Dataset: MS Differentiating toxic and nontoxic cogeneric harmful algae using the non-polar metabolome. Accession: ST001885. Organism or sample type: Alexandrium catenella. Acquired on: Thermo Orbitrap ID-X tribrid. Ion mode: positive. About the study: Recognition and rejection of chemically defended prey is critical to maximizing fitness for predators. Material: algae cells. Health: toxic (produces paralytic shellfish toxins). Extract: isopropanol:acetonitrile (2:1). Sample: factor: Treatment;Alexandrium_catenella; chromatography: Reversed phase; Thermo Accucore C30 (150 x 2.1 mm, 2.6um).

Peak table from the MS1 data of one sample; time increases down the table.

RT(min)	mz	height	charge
6.53	736.609	4.9e5	1
6.53	922.771	4.7e5	-
6.54	934.770	2.0e6	1
6.54	948.786	1.1e6	1
6.54	936.729	6.8e5	1
6.54	1006.807	6.7e5	1
6.54	892.724	6.6e5	1
6.54	954.718	5.3e5	1
6.54	1020.823	4.5e5	1
6.55	895.621	2.5e6	1
6.55	918.698	2.0e6	1
6.55	962.744	8.6e5	1
6.55	1304.882	7.8e5	1
6.55	1032.823	5.8e5	1
6.55	1118.754	4.8e5	1
6.55	991.779	4.2e5	-
6.56	879.600	8.0e5	1
6.56	832.703	6.2e5	1
6.56	768.671	1.3e6	1
6.57	908.677	3.4e6	1
6.57	885.601	2.2e6	1
6.57	762.625	1.3e6	1
6.57	840.672	7.9e5	1
6.57	1121.726	6.2e5	1
6.57	742.656	5.1e5	1
6.58	950.723	1.6e6	1
6.58	892.646	1.2e6	1
6.58	1096.839	7.9e5	1
6.58	866.687	6.5e5	1
6.58	1112.870	5.6e5	1
6.58	800.640	4.8e5	1
6.58	1332.913	4.5e5	1
6.59	932.695	3.8e6	1
6.59	964.739	1.0e6	1
6.59	1016.740	7.3e5	1
6.59	1090.755	7.0e5	1
6.59	1000.682	5.6e5	1
6.59	907.657	4.8e5	-
6.59	868.645	4.1e5	-
6.60	832.645	1.3e6	1
6.60	809.569	1.0e6	1
6.60	874.692	7.2e5	1
6.60	1142.787	5.3e5	1
6.60	921.679	4.1e5	1
6.61	916.723	1.7e6	1
6.61	986.802	1.2e6	1
6.61	977.684	1.0e6	1
6.61	788.640	6.6e5	1
6.61	948.728	5.5e5	-
6.61	1012.818	4.3e5	1
6.62	886.713	1.7e6	1
6.62	748.567	7.2e5	-
6.62	1000.817	6.9e5	1
6.62	814.656	6.8e5	1
6.62	1204.932	5.7e5	1
6.62	749.570	5.6e5	1
6.62	810.682	4.7e5	1
6.62	884.734	4.0e5	1
6.63	1194.785	4.4e6	1
6.63	807.593	1.8e6	2
6.63	928.760	1.2e6	1
6.63	1199.740	4.2e5	1
6.64	971.695	2.3e6	1
6.64	1088.849	5.0e5	1
6.64	822.682	4.1e5	-
6.65	997.710	1.4e6	1
6.65	1242.860	9.0e5	1
6.65	1386.848	8.2e5	1
6.66	1020.786	3.0e6	1
6.66	798.640	2.7e6	1
6.66	1369.821	8.8e5	1
6.66	1582.138	6.2e5	1
6.66	862.656	6.1e5	1
6.66	1019.766	6.0e5	1
6.66	688.609	4.7e5	1
6.66	914.687	4.6e5	-
6.66	1048.818	4.4e5	1
6.66	874.708	4.1e5	-
6.67	946.713	1.7e6	1
6.67	1148.870	1.3e6	1
6.67	967.616	1.1e6	1
6.67	862.713	9.8e5	1
6.67	1001.763	8.1e5	-
6.67	1188.850	7.9e5	1
6.67	1054.721	7.8e5	1
6.67	1145.806	7.0e5	1
6.67	932.791	5.1e5	1
6.67	1092.771	4.6e5	1
6.67	1121.691	4.5e5	1
6.67	854.687	4.3e5	1
6.67	1068.736	4.2e5	1
6.67	972.729	4.2e6	1
6.67	1599.084	3.6e6	1
6.67	772.573	3.5e6	1
6.67	956.734	3.1e6	1
6.67	930.719	1.6e6	1
6.67	872.604	1.2e6	-
6.67	920.697	1.1e6	1
6.67	764.574	8.0e5	-
6.67	984.765	4.6e5	1
6.67	995.763	4.3e5	-
6.67	878.687	4.1e5	1
6.67	1356.435	4.1e5	-
6.68	900.709	1.6e6	1
6.68	1099.709	1.3e6	1
6.68	928.703	1.2e6	1
6.68	1120.769	1.1e6	1
6.68	835.585	9.5e5	1
6.68	914.723	8.9e5	-
6.68	857.640	4.1e5	-
6.69	911.617	3.9e6	1
6.69	990.755	3.7e6	1
6.69	478.389	2.8e6	-
6.69	858.661	2.2e6	1
6.69	766.656	1.5e6	1
6.69	842.630	1.3e6	1
6.69	740.640	9.9e5	1
6.69	894.661	7.1e5	1
6.69	962.723	4.7e5	1
6.69	933.737	4.5e5	1
6.70	872.698	1.7e6	1
6.70	814.620	1.4e6	-
6.70	954.718	1.3e6	1
6.70	904.703	1.3e6	1
6.70	750.559	1.1e6	-
6.70	902.688	1.1e6	-
6.70	1024.797	5.6e5	1
6.70	765.578	4.2e5	-
6.71	806.630	2.2e6	1
6.71	782.645	1.5e6	1
6.71	1190.917	1.4e6	1
6.71	1026.776	6.1e5	-
6.71	994.723	5.9e5	-
6.71	173.449	4.1e5	-
6.72	1801.355	1.0e6	1
6.72	1155.860	5.8e5	1
6.73	887.569	4.2e6	1
6.73	1138.834	2.5e6	1
6.73	680.703	2.3e6	1
6.73	694.719	2.1e6	1
6.73	1289.864	1.8e6	1
6.73	1407.005	1.2e6	1
6.73	1824.451	8.0e5	1
6.73	919.739	5.0e5	-
6.73	1192.881	4.2e5	-
6.73	920.620	4.0e5	-
6.74	593.598	4.1e6	1
6.74	1787.419	2.7e6	1
6.74	856.645	1.6e6	1
6.74	1238.865	1.1e6	1
6.74	1255.892	8.3e5	1
6.74	1027.779	6.5e5	1
6.74	1272.837	6.1e5	1
6.75	950.802	3.7e6	1
6.75	1118.787	2.0e6	1
6.75	920.755	1.7e6	1
6.75	1761.403	1.6e6	1
6.75	897.680	1.6e6	1
6.75	871.664	9.8e5	1
6.75	876.672	9.0e5	1
6.75	1098.854	8.8e5	1
6.75	930.660	8.5e5	1
6.75	900.672	6.1e5	-
6.75	1001.541	5.6e5	1
6.76	812.698	1.2e6	1
6.76	1778.359	8.2e5	-
6.76	840.672	5.5e5	-
6.77	903.564	4.5e6	1
6.77	910.693	4.0e6	1
6.77	887.616	2.2e6	-
6.77	888.620	2.1e6	-
6.77	901.676	5.6e5	-
6.77	1748.292	5.6e5	-
6.77	654.567	5.0e5	-
6.77	1005.795	4.6e5	-
6.78	966.754	4.7e6	1
6.78	894.731	2.3e6	-
6.78	802.656	1.6e6	1
6.78	1120.802	1.3e6	1
6.78	1828.375	1.2e6	-
6.78	942.739	1.0e6	-
6.78	948.786	7.3e5	-
6.78	818.630	5.8e5	-
6.78	872.735	5.8e5	-
6.78	1803.262	5.2e5	-
6.78	1018.807	4.6e5	1
6.78	846.682	4.3e5	-
6.79	906.740	2.7e6	1
6.79	978.754	2.0e6	1
6.79	857.706	1.6e6	1
6.79	371.316	1.5e6	-
6.79	880.724	1.4e6	1
6.79	876.729	1.4e6	-
6.79	714.604	1.3e6	1
6.79	834.713	1.2e6	1
6.79	925.733	9.5e5	-
6.79	958.692	7.5e5	-
6.79	844.645	7.2e5	1
6.79	1030.807	6.4e5	1
6.79	898.750	5.1e5	-
6.79	836.734	4.1e5	-
6.79	974.744	2.6e6	1
6.79	1797.303	1.8e6	1
6.79	1332.913	1.7e6	1
6.79	173.449	1.7e6	-
6.79	1852.274	1.6e6	1
6.79	992.770	1.0e6	1
6.79	924.766	9.8e5	1
6.79	1004.791	9.2e5	-
6.79	970.771	6.9e5	1
6.79	641.457	6.9e5	-
6.79	924.631	6.4e5	-
6.79	940.828	6.2e5	-
6.79	1216.931	5.9e5	1
6.79	1044.823	5.4e5	-
6.79	964.760	4.6e5	-
6.80	959.687	4.7e6	1
6.80	988.739	3.7e6	1
6.80	920.677	2.9e6	1
6.80	915.748	2.1e6	1
6.80	854.687	2.1e6	1
6.80	974.706	1.2e6	-
6.80	973.703	1.2e6	-
6.80	766.656	1.2e6	1
6.80	508.545	1.1e6	-
6.80	954.775	1.1e6	-
6.80	975.727	1.1e6	-
6.80	974.723	9.5e5	-
6.80	898.714	8.8e5	1
6.80	989.821	8.2e5	-
6.80	1823.319	6.0e5	-
6.80	680.480	5.9e5	-
6.81	1232.964	2.4e6	1
6.81	914.746	2.0e6	-
6.81	371.316	1.7e6	-
6.81	944.755	1.5e6	1
6.81	924.730	1.5e6	-
6.81	861.134	1.3e6	-
6.81	953.605	1.1e6	1
6.81	943.742	6.6e5	-
6.81	880.703	6.4e5	-
6.81	969.759	6.0e5	-
6.81	854.745	6.0e5	-
6.81	885.718	5.4e5	-
6.81	458.420	5.4e5	-
6.81	830.687	5.4e5	1
6.81	1010.838	5.3e5	-
6.81	361.222	4.5e5	-
6.82	887.568	4.1e6	1
6.82	1064.849	1.7e6	-
6.82	1021.790	1.1e6	-
6.82	647.459	7.4e5	-
6.82	996.822	6.8e5	1
6.82	907.722	6.3e5	-
6.82	1014.775	5.2e5	1
6.82	1002.833	5.0e5	-
6.83	950.744	2.6e6	1
6.83	958.749	2.0e6	1
6.83	1065.852	1.9e6	1
6.83	1150.761	1.2e6	1
6.83	988.818	1.1e6	-
6.83	1078.865	1.0e6	1
6.83	1535.174	7.7e5	1
6.83	1104.880	6.5e5	1
6.83	987.769	6.2e5	-
6.83	993.759	5.9e5	-
6.83	965.763	4.6e5	-
6.83	848.650	4.4e5	-
6.83	1062.834	4.3e5	-
6.84	1044.771	4.3e6	1
6.84	1216.065	1.5e6	-
6.84	1008.765	1.2e6	1
6.84	1149.757	9.9e5	-
6.84	579.535	8.7e5	-
6.84	1627.116	6.5e5	1
6.84	860.633	6.1e5	-
6.84	1211.110	5.7e5	1
6.84	918.776	5.5e5	1
6.84	338.342	5.1e5	-
6.84	886.713	4.4e5	-
6.85	614.572	3.8e6	1
6.85	537.572	3.4e6	1
6.85	1007.289	2.3e6	1
6.85	619.527	2.1e6	1
6.85	624.677	2.1e6	1
6.85	638.692	1.5e6	1
6.85	834.682	1.4e6	-
6.85	889.632	1.3e6	1
6.85	1005.716	1.3e6	1
6.85	640.588	1.2e6	1
6.85	1090.865	1.1e6	1
6.85	904.760	8.4e5	-
6.85	770.687	6.7e5	-
6.85	891.527	6.6e5	-
6.85	1202.917	6.2e5	-
6.85	1084.854	5.4e5	1
6.85	1021.305	5.3e5	1
6.85	764.640	4.6e5	-
6.86	1026.776	4.1e6	1
6.86	1176.901	3.1e6	1
6.86	954.755	2.7e6	1
6.86	860.698	1.6e6	1
6.86	796.703	1.4e6	1
6.86	930.776	1.1e6	1
6.86	896.677	9.2e5	-
6.86	890.687	8.6e5	1
6.86	944.791	7.7e5	1
6.86	838.713	7.6e5	-
6.86	913.711	7.1e5	-
6.86	1031.731	5.6e5	1
6.86	1537.187	4.8e5	-
6.86	1172.927	4.1e5	1
6.87	1122.785	4.7e6	1
6.87	910.750	1.6e6	1
6.87	870.661	1.3e6	-
6.87	828.672	1.1e6	1
6.87	1214.974	8.7e5	1
6.87	991.758	7.4e5	-
6.87	961.769	7.3e5	-
6.87	874.713	6.9e5	1
6.87	977.743	4.9e5	-
6.88	1146.817	1.6e6	1
6.88	922.692	1.4e6	1
6.88	1196.834	1.0e6	1
6.88	1853.356	7.4e5	-
6.89	1754.259	8.6e5	1
6.89	800.604	6.0e5	-
6.89	926.781	4.6e5	-
6.89	1613.100	4.3e5	-
6.90	1749.303	3.8e6	1
6.90	888.708	2.7e6	-
6.90	889.711	2.5e6	-
6.90	842.687	1.7e6	1
6.90	820.646	1.7e6	1
6.90	850.713	1.4e6	1
6.90	946.692	1.2e6	1
6.90	874.692	1.1e6	1
6.90	1097.806	6.4e5	1
6.90	1022.754	6.1e5	-
6.90	816.672	5.8e5	-
6.90	868.702	5.6e5	-
6.90	905.764	5.1e5	-
6.90	830.688	5.0e5	-
6.90	994.771	3.2e6	1
6.90	826.714	2.7e6	1
6.90	1652.212	2.5e6	1
6.90	876.729	2.2e6	1
6.90	541.425	9.4e5	-
6.90	853.574	8.5e5	1
6.90	915.748	7.7e5	-
6.90	1673.271	7.0e5	1
6.90	751.562	5.5e5	-
6.91	1166.865	2.6e6	1
6.91	1010.781	2.5e6	1
6.91	928.739	2.2e6	1
6.91	942.754	1.5e6	1
6.91	1172.907	1.3e6	1
6.91	890.745	1.3e6	1
6.91	960.823	1.1e6	-
6.91	808.645	9.5e5	1
6.91	905.587	6.7e5	1
6.91	953.764	6.5e5	-
6.91	831.670	6.0e5	-
6.91	970.807	5.1e5	1
6.91	1054.841	4.7e5	-
6.91	1783.746	4.4e5	-
6.91	949.731	4.4e5	-
6.92	978.812	1.9e6	1
6.92	863.616	1.0e6	1
6.92	989.721	8.6e5	1
6.92	913.690	8.4e5	1
6.92	954.719	7.7e5	1
6.92	929.189	6.6e5	-
6.92	770.630	6.3e5	-
6.92	1203.920	5.9e5	-
6.92	1053.795	5.2e5	-
6.92	1183.892	4.8e5	1
6.92	913.766	4.7e5	-
6.93	932.734	1.3e6	1
6.93	992.828	7.9e5	-
6.93	1371.032	4.8e5	1
6.94	905.684	1.2e6	1
6.94	915.648	8.1e5	1
6.94	1478.091	5.6e5	1
6.94	1700.292	5.6e5	-
6.94	744.593	4.2e5	1
6.95	1192.881	4.3e6	1
6.95	889.632	3.2e6	1
6.95	860.734	1.3e6	1
6.95	1209.908	9.8e5	1
6.95	1052.828	8.5e5	1
6.95	980.770	8.0e5	1
6.95	1292.385	5.8e5	1
6.95	1214.863	5.6e5	1
6.95	995.789	5.6e5	-
6.95	997.826	5.6e5	-
6.95	835.722	4.9e5	-
6.96	954.755	4.3e6	1
6.96	968.770	3.0e6	1
6.96	982.750	2.5e6	1
